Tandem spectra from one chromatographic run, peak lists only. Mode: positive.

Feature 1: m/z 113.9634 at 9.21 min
20-100%: 90.949, 90.978, 91.001, 91.999, 94.003, 100.942, 104.010, 112.078, 113.963. 5-20%: 81.976, 81.995, 103.008, 105.945, 109.018.

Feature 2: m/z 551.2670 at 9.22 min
20-100%: 421.208, 533.251, 551.267. 5-20%: 121.953, 143.964, 407.229, 442.161, 448.223, 505.284, 507.240, 518.985, 526.994, 527.511, 531.994.

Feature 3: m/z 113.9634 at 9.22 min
20-100%: 90.946, 91.002, 100.005, 102.015, 113.964. 5-20%: 92.000, 100.939, 103.010, 104.952.

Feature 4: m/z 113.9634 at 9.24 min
20-100%: 91.001, 100.007, 103.013, 104.009, 113.963. 5-20%: 81.996, 83.992, 90.945, 91.057, 91.999, 100.991, 102.002, 108.958.

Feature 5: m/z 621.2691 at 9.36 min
20-100%: 593.272, 621.274. 5-20%: 188.943, 290.010, 404.191, 433.210, 434.213, 447.222, 478.150, 485.754, 521.256, 531.255, 539.993, 547.213.

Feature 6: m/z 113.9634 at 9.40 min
20-100%: 91.002, 100.007, 102.009, 103.009, 104.007, 113.963. 5-20%: 83.060, 90.948, 91.995, 99.949, 100.938, 101.003, 101.868, 103.948.

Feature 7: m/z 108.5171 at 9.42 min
20-100%: 76.999, 80.938, 87.003, 95.031, 96.007, 97.977, 98.016.

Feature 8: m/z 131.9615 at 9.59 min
20-100%: 121.965, 131.962. 5-20%: 123.963. 0-5%: 109.944, 115.964, 120.028, 122.966, 123.944, 124.032.

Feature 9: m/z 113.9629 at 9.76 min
20-100%: 90.946, 91.002, 91.999, 101.002, 102.008, 103.009, 104.006, 113.962. 5-20%: 92.997, 95.002, 99.946.

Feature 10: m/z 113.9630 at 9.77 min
20-100%: 91.000, 91.999, 100.006, 103.007, 113.960. 5-20%: 81.996, 86.998, 88.966, 89.949, 93.003, 99.967, 102.008, 104.006, 112.014.

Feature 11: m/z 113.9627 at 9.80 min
20-100%: 91.000, 91.998, 100.006, 101.004, 102.009, 103.009, 113.961. 5-20%: 82.994, 86.993, 90.951, 92.948, 100.939, 109.014, 111.940.

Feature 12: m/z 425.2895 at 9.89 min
20-100%: 99.950, 157.926, 185.965, 212.904, 299.892, 356.811, 359.184, 361.165, 377.324, 384.051, 423.199, 423.240.

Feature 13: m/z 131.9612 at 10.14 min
20-100%: 121.965. 5-20%: 123.964, 131.962. 0-5%: 97.017, 103.930, 122.968.

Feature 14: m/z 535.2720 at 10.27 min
20-100%: 535.266. 5-20%: 177.165, 214.044, 242.834, 290.961, 341.418, 362.922, 419.227, 434.250, 436.889, 437.735, 447.128, 447.216, 507.283.

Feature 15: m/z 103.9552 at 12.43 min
20-100%: 89.118.

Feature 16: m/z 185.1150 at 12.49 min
20-100%: 185.114. 5-20%: 121.958, 132.979, 134.965, 144.977, 157.983, 158.960, 161.971, 162.991, 163.009, 163.970, 163.987, 167.093, 182.982.

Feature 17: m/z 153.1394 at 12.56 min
20-100%: 121.966, 123.964, 144.981, 153.141. 5-20%: 104.957, 131.962, 133.959, 135.104, 146.943, 146.980. 0-5%: 107.958.

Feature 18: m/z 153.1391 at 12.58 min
20-100%: 121.966, 144.979, 153.139. 5-20%: 123.965, 131.960, 133.960, 146.981. 0-5%: 121.942, 139.978, 145.981.

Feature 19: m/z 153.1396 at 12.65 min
20-100%: 121.966, 123.965, 131.961, 153.137. 5-20%: 112.052, 122.974, 133.957, 136.082, 144.980, 146.979, 147.977, 148.984.

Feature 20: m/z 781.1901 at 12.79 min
20-100%: 781.190. 5-20%: 225.040, 285.008, 299.077, 300.061, 357.066, 360.024, 372.104, 373.098, 445.119, 479.825, 505.114, 779.535. 0-5%: 446.126.

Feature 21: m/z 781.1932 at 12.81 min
20-100%: 781.193. 5-20%: 268.141, 285.987, 297.163, 303.071, 338.323, 358.082, 372.104, 405.925, 478.341, 653.487, 778.428, 779.351, 779.505.

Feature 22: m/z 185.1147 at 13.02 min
20-100%: 162.992, 185.117. 5-20%: 114.956, 140.996, 143.957, 148.960, 150.976, 161.974, 163.991, 172.989, 177.979, 179.984. 0-5%: 163.967.

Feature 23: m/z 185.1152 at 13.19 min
20-100%: 143.959, 185.114. 5-20%: 85.041, 140.995, 150.960, 162.996, 163.989, 178.986, 179.985. 0-5%: 114.956, 115.960, 135.991, 166.982, 176.118.

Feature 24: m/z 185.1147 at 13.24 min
20-100%: 185.115. 5-20%: 74.944, 99.055, 126.969, 127.974, 133.976, 145.951, 148.996, 161.969, 162.066, 162.993, 163.990, 172.984, 179.979.

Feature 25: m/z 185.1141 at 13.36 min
20-100%: 185.114. 5-20%: 114.955, 155.998, 162.994, 163.987, 171.963, 179.983. 0-5%: 117.978, 140.996, 148.977, 161.971, 167.024, 181.978.

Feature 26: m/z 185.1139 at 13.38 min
20-100%: 161.968, 185.113. 5-20%: 115.963, 116.976, 117.976, 122.959, 124.094, 132.972, 162.990, 164.002, 167.075, 172.978, 173.975, 179.976.

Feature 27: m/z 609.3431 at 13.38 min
20-100%: 609.338. 5-20%: 80.946, 243.206, 288.159, 339.895, 345.153, 355.139, 364.955, 386.918, 436.993, 477.356, 568.670, 591.353, 607.321.

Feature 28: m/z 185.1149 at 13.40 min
20-100%: 161.970, 185.116. 5-20%: 109.066, 115.956, 117.976, 125.973, 131.953, 140.080, 140.996, 143.962, 163.990, 165.909, 173.982.

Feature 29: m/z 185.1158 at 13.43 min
20-100%: 185.114. 5-20%: 114.959, 115.967, 132.969, 135.971, 140.987, 143.016, 143.960, 161.968, 163.980, 170.078, 171.981, 173.988, 178.099.

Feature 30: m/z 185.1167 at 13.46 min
20-100%: 185.114. 5-20%: 114.961, 115.964, 126.964, 127.976, 133.971, 143.962, 145.957, 161.972, 162.997, 163.970, 163.987, 180.981. 0-5%: 146.098.

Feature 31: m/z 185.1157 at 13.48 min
20-100%: 143.962, 161.968, 185.114. 5-20%: 115.963, 116.948, 121.966, 132.966, 162.979, 162.995, 163.987, 172.990, 179.974. 0-5%: 114.956.

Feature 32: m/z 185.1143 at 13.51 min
20-100%: 185.113. 5-20%: 124.050, 130.951, 161.969, 162.995, 163.996, 179.983. 0-5%: 133.969, 134.965, 136.965, 143.962, 160.980, 172.982.

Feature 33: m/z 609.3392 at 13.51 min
20-100%: 609.339. 5-20%: 179.072, 179.107, 201.061, 546.021. 0-5%: 159.966, 213.143, 215.886, 295.986, 310.311, 373.210, 520.962, 537.350, 548.544.

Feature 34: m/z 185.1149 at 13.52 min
20-100%: 185.114. 5-20%: 87.977, 115.966, 117.984, 132.966, 143.960, 161.966, 162.993, 163.971, 173.981. 0-5%: 102.957, 114.954, 126.964, 150.958.

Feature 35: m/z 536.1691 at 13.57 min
20-100%: 281.049, 299.062, 503.108, 504.101, 519.138, 520.141, 536.162. 5-20%: 149.044, 300.058, 344.980, 415.037, 505.097, 521.126, 522.137.

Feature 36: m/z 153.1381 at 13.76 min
20-100%: 87.974, 121.965, 131.961, 153.139. 5-20%: 110.073, 123.965, 136.048, 144.981.

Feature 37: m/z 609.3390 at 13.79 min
20-100%: 609.340. 5-20%: 206.064, 443.782. 0-5%: 189.090, 260.947, 261.068, 277.128, 389.313, 391.274, 428.926, 542.493, 550.988, 606.510, 607.525.

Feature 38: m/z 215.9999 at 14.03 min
20-100%: 87.977, 173.989. 5-20%: 116.965, 133.938, 135.929, 158.961, 176.948, 193.945, 196.983.

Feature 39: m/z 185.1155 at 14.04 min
20-100%: 185.114. 5-20%: 132.924, 132.967, 143.963, 161.965, 162.995, 163.971, 164.003, 173.982, 179.979. 0-5%: 121.968, 126.966, 178.972.

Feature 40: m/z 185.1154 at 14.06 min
20-100%: 163.989, 185.113. 5-20%: 114.957, 117.980, 121.961, 143.961, 161.971, 162.974, 165.008, 179.983.

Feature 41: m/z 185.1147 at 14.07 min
20-100%: 162.993, 185.115. 5-20%: 100.072, 102.939, 114.961, 129.106, 131.133, 139.986, 147.008, 161.972, 163.964, 163.985, 179.979. 0-5%: 148.959.

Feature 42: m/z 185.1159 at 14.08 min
20-100%: 162.992, 163.986, 185.116. 5-20%: 116.970, 119.987, 125.968, 132.971, 140.998, 143.959, 144.977, 145.975, 161.972. 0-5%: 114.956, 115.960.

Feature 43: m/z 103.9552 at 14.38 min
20-100%: 102.997, 103.013, 103.126.

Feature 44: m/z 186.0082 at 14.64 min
20-100%: 114.956, 126.971, 143.959, 161.969, 172.986, 179.980, 181.973, 186.009. 5-20%: 116.951, 134.962, 144.955, 145.958, 148.960, 163.988.

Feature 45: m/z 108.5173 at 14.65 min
20-100%: 98.014. 5-20%: 80.938, 97.009, 98.950, 100.017. 0-5%: 83.996, 89.949, 96.009, 99.017.

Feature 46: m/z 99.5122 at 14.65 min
20-100%: 88.004, 97.009, 98.008. 5-20%: 74.923, 78.996, 84.946, 89.001, 90.000, 95.047.

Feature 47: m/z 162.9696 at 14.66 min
20-100%: 119.981, 121.964, 123.963, 131.961, 140.956, 150.963. 5-20%: 78.956, 115.963, 117.958, 122.072, 128.965, 133.957, 133.974, 146.980.

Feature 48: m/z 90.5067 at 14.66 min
20-100%: 87.004, 88.004, 89.002. 5-20%: 78.999. 0-5%: 80.004, 84.000.

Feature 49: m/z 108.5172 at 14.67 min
20-100%: 87.003, 96.009, 98.014. 5-20%: 74.926, 80.934, 86.004, 95.012, 98.950, 99.946.

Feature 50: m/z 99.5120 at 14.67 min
20-100%: 87.005, 88.005, 93.002, 96.009, 97.009, 98.003. 5-20%: 77.998, 82.997, 83.082, 88.027, 90.948. 0-5%: 93.996.

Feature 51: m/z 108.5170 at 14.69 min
20-100%: 87.003, 96.008. 5-20%: 77.001, 77.999, 86.007, 98.014, 98.951, 99.012, 105.014. 0-5%: 82.927, 88.951, 89.008, 90.943.

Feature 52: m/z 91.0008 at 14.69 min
20-100%: 88.004, 89.001. 5-20%: 78.997, 79.994, 87.004, 91.000.

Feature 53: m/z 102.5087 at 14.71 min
20-100%: 79.017, 88.023, 91.001, 97.027. 5-20%: 81.995, 99.007, 100.004, 100.032.

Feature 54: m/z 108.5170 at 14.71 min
20-100%: 87.004, 96.008, 98.013, 98.949. 5-20%: 77.002, 78.004, 80.929, 86.005, 89.934, 95.010, 97.993, 99.947, 100.994, 107.016.

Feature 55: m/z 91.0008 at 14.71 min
20-100%: 78.049, 79.020, 79.997, 84.984, 85.022, 86.998, 88.005, 88.023, 89.001.

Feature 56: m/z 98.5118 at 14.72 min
20-100%: 87.004, 96.006, 97.009. 5-20%: 86.008, 90.946, 95.029. 0-5%: 77.996.

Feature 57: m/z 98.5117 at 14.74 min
20-100%: 87.003, 96.010. 5-20%: 86.004, 95.010, 97.008. 0-5%: 77.002, 80.941, 88.003, 90.005, 94.971.

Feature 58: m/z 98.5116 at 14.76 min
20-100%: 77.998, 87.003, 96.008. 5-20%: 86.005, 90.952, 95.014, 97.009. 0-5%: 82.998, 89.960, 93.058, 96.045.

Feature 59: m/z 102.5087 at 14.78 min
20-100%: 79.019, 88.022, 97.029. 5-20%: 80.030, 88.098, 99.003, 100.009. 0-5%: 84.959, 91.995.

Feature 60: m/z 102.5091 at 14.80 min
20-100%: 79.018, 88.024, 97.027. 5-20%: 91.002, 91.998, 100.006. 0-5%: 81.994, 92.948.

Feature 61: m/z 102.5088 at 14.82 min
20-100%: 79.020, 88.022, 91.003, 97.029. 5-20%: 75.012, 84.955, 100.008.

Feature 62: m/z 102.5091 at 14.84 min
20-100%: 79.017, 88.023, 97.028. 5-20%: 91.002, 92.946, 100.007.

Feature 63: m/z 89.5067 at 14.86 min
20-100%: 87.004. 5-20%: 77.999, 86.006. 0-5%: 77.000, 82.998, 87.112, 88.003.

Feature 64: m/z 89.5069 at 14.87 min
20-100%: 87.004. 5-20%: 86.006. 0-5%: 77.001, 78.000, 79.019, 82.000, 82.997, 85.025, 88.005.

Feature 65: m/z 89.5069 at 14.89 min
20-100%: 87.003. 5-20%: 77.999, 86.004. 0-5%: 77.000, 78.999, 83.994.

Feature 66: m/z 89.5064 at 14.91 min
20-100%: 87.004. 5-20%: 86.005. 0-5%: 77.999, 82.996, 87.080, 88.006.

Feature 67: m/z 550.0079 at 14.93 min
20-100%: 115.960, 133.969, 526.996, 527.493. 5-20%: 113.967, 245.937, 321.937, 435.772, 497.480, 518.996, 521.470, 526.498, 537.009, 538.501.

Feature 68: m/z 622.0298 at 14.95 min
20-100%: 622.029. 5-20%: 191.959, 212.916, 229.960, 245.936, 265.920, 266.926, 269.944, 274.931, 276.915, 289.936, 331.927, 373.997, 475.995.

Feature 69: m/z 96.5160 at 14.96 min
20-100%: 78.000, 87.003. 5-20%: 86.980, 88.000, 89.003. 0-5%: 86.863, 95.011.

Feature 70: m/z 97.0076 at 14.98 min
20-100%: 87.004. 5-20%: 88.005, 90.948. 0-5%: 78.000, 86.011, 92.950, 94.012, 95.010.

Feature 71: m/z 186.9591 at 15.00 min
20-100%: 90.945, 105.934, 121.964, 128.951, 135.946, 145.927, 153.956, 163.940, 181.949. 5-20%: 123.944, 144.980, 146.961, 164.028, 164.941.

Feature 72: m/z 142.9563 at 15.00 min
20-100%: 121.965. 5-20%: 113.963, 131.967, 136.955, 140.948. 0-5%: 83.929, 88.930, 91.948, 102.892, 105.935, 117.944, 120.959, 122.969, 130.968.

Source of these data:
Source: Citrus sinensis
Mass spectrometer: maXis 4G
Study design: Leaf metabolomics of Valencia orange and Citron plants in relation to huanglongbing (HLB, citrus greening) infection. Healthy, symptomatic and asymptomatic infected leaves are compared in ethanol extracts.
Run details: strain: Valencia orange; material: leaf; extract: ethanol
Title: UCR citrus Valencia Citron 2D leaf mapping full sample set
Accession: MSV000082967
